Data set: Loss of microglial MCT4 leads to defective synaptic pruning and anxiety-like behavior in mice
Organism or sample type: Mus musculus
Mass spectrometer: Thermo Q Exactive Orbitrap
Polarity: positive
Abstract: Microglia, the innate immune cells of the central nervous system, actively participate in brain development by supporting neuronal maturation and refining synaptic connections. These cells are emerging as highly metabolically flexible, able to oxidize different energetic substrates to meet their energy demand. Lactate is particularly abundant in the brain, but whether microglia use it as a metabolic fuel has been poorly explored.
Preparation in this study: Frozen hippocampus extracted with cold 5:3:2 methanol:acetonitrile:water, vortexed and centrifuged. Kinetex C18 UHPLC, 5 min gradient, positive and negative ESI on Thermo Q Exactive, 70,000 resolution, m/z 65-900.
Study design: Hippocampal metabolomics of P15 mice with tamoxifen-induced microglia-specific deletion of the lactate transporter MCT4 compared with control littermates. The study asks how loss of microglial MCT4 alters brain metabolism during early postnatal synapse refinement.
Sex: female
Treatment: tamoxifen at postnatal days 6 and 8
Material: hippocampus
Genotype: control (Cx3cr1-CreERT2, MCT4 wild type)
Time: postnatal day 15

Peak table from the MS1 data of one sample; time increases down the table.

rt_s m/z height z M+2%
56 182.978 6.4e4 - -
56 208.191 5.0e4 - -
56 112.520 4.3e4 - -
56 448.979 3.9e4 - -
56 109.065 3.1e4 - -
56 212.053 8.3e4 - -
56 252.944 6.0e4 - -
57 384.071 4.1e4 - -
57 241.155 2.1e5 - -
57 117.970 9.2e4 - -
57 139.112 4.6e4 - -
57 135.992 4.2e4 - -
57 287.980 3.8e4 - -
57 118.978 3.5e4 - -
57 115.964 1.6e5 - -
57 400.044 1.0e5 - -
57 343.045 4.4e4 - -
57 252.990 4.2e4 - -
57 313.052 4.0e4 - -
57 380.999 3.8e4 - -
58 200.526 2.4e5 - -
58 192.540 2.2e5 - -
58 284.099 1.3e5 - -
58 359.017 1.2e5 - -
58 90.008 9.8e4 - -
58 287.087 5.0e4 - -
58 404.015 5.0e4 - -
58 181.032 4.9e4 - -
58 189.018 4.4e4 - -
58 99.959 3.4e4 - -
58 99.044 1.5e5 - -
58 369.013 1.1e5 - -
58 180.160 6.4e4 - -
58 174.535 5.8e4 - -
58 172.953 5.0e4 - -
58 94.546 4.7e4 - -
58 137.096 4.3e4 - -
58 154.984 9.1e4 - -
58 110.016 8.6e4 - -
58 138.043 6.4e4 - -
58 129.091 4.0e4 - -
58 137.051 3.9e4 - -
58 85.028 3.8e4 - -
59 153.998 1.7e5 - -
59 176.038 1.5e5 - -
59 132.957 3.9e4 - -
59 186.008 3.5e4 - -
59 112.956 2.9e4 - -
59 90.008 1.2e5 - -
59 128.071 5.5e4 - -
59 344.059 6.1e4 - -
59 149.019 4.6e4 - -
59 83.536 3.5e4 - -
59 124.087 3.1e4 - -
60 322.077 2.2e5 - -
60 211.133 4.4e4 - -
60 187.127 4.3e4 - -
60 285.894 4.1e4 - -
60 232.027 3.3e4 - -
60 214.988 3.6e4 - -
60 92.522 1.9e5 - -
60 172.952 4.8e4 - -
60 100.014 4.8e4 - -
61 116.962 4.4e5 - -
61 134.973 2.4e5 - -
61 98.515 8.7e4 - -
61 182.978 6.6e4 - -
61 314.091 6.4e4 - -
61 151.097 4.5e4 - -
61 176.066 3.5e4 - -
61 87.100 4.6e4 - -
61 223.523 3.5e4 - -
61 153.066 1.8e5 - -
61 90.008 1.3e5 - -
61 117.960 1.0e5 - -
61 182.977 7.8e4 - -
61 229.155 5.4e4 - -
61 83.517 4.8e4 - -
61 199.999 4.3e4 - -
61 242.873 3.8e4 - -
62 115.964 2.0e5 - -
62 154.984 9.7e4 - -
62 173.078 9.0e4 - -
62 154.050 5.2e4 - -
62 162.059 5.1e4 - -
62 141.953 3.9e4 - -
62 175.048 2.0e5 - -
62 238.928 1.3e5 - -
62 100.510 2.2e5 - -
62 113.968 6.0e4 - -
63 391.284 3.6e4 - -
63 83.536 3.9e4 - -
63 199.001 4.4e4 - -
63 141.989 3.0e4 - -
64 110.024 1.0e5 - -
64 113.968 6.7e4 - -
64 149.953 3.4e4 - -
64 115.964 2.1e5 - -
64 208.191 4.9e4 - -
64 154.486 4.3e4 - -
64 112.520 4.1e4 - -
64 303.884 4.1e4 - -
64 164.136 3.9e4 - -
64 211.169 3.8e4 - -
64 192.976 3.8e4 - -
64 185.154 3.2e4 - -
65 218.139 9.4e4 - -
65 143.959 4.2e4 - -
65 211.133 3.2e4 - -
65 145.000 6.0e4 - -
65 119.001 5.6e4 - -
65 147.990 4.6e4 - -
65 287.980 3.5e4 - -
65 190.993 3.1e4 - -
65 104.523 6.2e4 - -
65 111.023 5.8e4 - -
65 188.458 4.0e4 - -
65 138.991 3.6e4 - -
66 262.165 6.1e4 - -
66 255.232 5.4e4 - -
66 249.970 3.7e4 - -
66 115.979 3.7e4 - -
66 326.920 3.4e4 - -
66 190.979 7.2e4 - -
66 154.967 4.9e4 - -
66 123.965 4.1e4 - -
66 146.165 3.8e4 - -
66 213.018 3.7e4 - -
66 165.983 3.0e4 - -
66 70.065 2.9e4 - -
66 99.055 8.6e4 - -
66 275.160 3.6e4 - -
66 234.928 3.1e4 - -
66 127.039 3.1e4 - -
67 176.014 2.3e5 - -
67 182.977 7.4e4 - -
67 181.993 6.2e4 - -
67 85.028 3.4e4 - -
67 172.952 2.9e4 - -
67 112.519 5.2e4 - -
67 391.284 4.6e4 - -
67 201.991 3.8e4 - -
67 232.928 3.4e4 - -
67 90.008 1.4e5 - -
67 141.953 3.1e4 - -
68 115.964 2.3e5 - -
68 81.014 3.9e4 - -
68 132.957 3.4e4 - -
68 136.112 3.3e4 - -
68 191.935 3.0e4 - -
68 194.118 4.7e5 - -
68 91.524 6.4e4 - -
68 72.045 3.1e4 - -
68 162.034 2.8e4 - -
69 160.076 8.8e4 - -
69 79.498 4.3e4 - -
69 73.532 3.6e4 - -
69 107.529 3.5e4 - -
69 127.039 3.3e4 - -
69 303.884 2.9e4 - -
70 103.054 4.5e4 - -
70 115.964 2.2e5 - -
70 260.011 5.8e4 - -
70 150.128 4.2e4 - -
70 173.030 4.1e4 - -
70 199.001 3.9e4 - -
70 266.011 3.8e4 - -
70 227.128 3.5e4 - -
70 90.009 1.7e5 - -
70 153.139 1.6e5 - -
70 82.022 1.3e5 - -
70 172.019 1.2e5 - -
70 199.015 1.2e5 - -
70 144.024 6.0e4 - -
70 282.905 5.2e4 - -
70 242.873 5.1e4 - -
70 154.486 5.0e4 - -
70 118.065 4.7e4 - -
70 213.185 4.6e4 - -
70 197.154 4.1e4 - -
70 193.989 4.0e4 - -
70 141.051 3.6e4 - -
70 197.117 2.9e4 - -
71 130.008 5.4e5 - -
71 102.533 1.7e5 - -
71 113.960 8.9e4 - -
71 195.123 8.7e4 - -
71 174.999 4.9e4 - -
71 249.970 4.0e4 - -
71 132.531 4.0e4 - -
71 124.087 3.5e4 - -
71 196.017 4.5e5 - -
71 90.977 4.3e5 - -
71 148.019 3.7e5 - -
71 208.039 3.2e5 - -
71 146.980 2.5e5 - -
71 193.974 2.4e5 - -
71 224.012 2.3e5 - -
71 171.035 2.0e5 - -
71 151.036 1.9e5 - -
